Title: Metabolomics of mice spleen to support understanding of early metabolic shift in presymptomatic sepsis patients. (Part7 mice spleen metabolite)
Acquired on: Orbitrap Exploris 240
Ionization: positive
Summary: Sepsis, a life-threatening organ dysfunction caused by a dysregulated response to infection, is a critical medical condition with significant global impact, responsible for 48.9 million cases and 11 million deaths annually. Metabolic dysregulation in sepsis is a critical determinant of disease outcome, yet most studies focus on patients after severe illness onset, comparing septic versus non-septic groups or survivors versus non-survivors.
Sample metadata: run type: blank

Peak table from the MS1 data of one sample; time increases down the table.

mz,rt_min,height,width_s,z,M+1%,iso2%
699.266,8.99,8.5e4,8,-,-,-
520.333,8.99,8.1e4,7,-,-,-
282.204,8.99,6.7e4,7,-,-,-
357.147,8.99,6.5e4,4,-,-,-
217.143,9.00,2.9e5,5,-,-,-
125.032,9.00,7.9e4,7,-,-,-
277.237,9.01,2.7e5,4,-,-,-
394.280,9.01,9.4e4,3,-,-,-
273.185,9.01,7.2e4,6,-,-,-
359.243,9.02,3.8e5,3,-,-,-
415.211,9.02,1.1e5,5,-,-,-
372.893,9.02,9.7e4,11,-,-,-
535.335,9.02,8.3e4,5,-,-,-
293.209,9.03,2.2e5,4,-,-,-
253.216,9.03,2.1e5,5,-,-,-
226.216,9.03,9.9e4,3,-,-,-
413.266,9.03,9.8e4,10,-,-,-
600.697,9.03,8.7e4,5,-,-,-
125.096,9.03,8.7e4,12,-,-,-
548.452,9.03,7.8e4,8,-,-,-
246.862,9.03,7.3e4,6,-,-,-
253.143,9.04,1.3e5,11,-,-,-
296.259,9.04,9.5e4,5,-,-,-
183.174,9.05,2.6e5,5,-,-,-
399.179,9.05,1.4e5,3,-,-,-
225.185,9.05,1.2e5,7,-,-,-
503.822,9.05,9.2e4,11,-,-,-
268.227,9.05,9.1e4,7,-,-,-
355.215,9.07,3.3e5,3,-,-,-
316.321,9.07,2.6e5,3,-,-,-
175.090,9.07,1.0e5,8,-,-,-
375.255,9.08,3.6e5,4,-,-,-
131.070,9.08,2.0e5,7,-,-,-
689.492,9.08,1.5e5,4,2,58,-
422.348,9.08,1.3e5,4,-,-,-
565.567,9.08,1.2e5,26,-,-,-
403.233,9.08,8.3e4,15,-,-,-
406.297,9.09,3.8e5,5,-,-,-
203.086,9.09,3.5e5,7,-,-,-
415.248,9.09,3.0e5,6,-,-,-
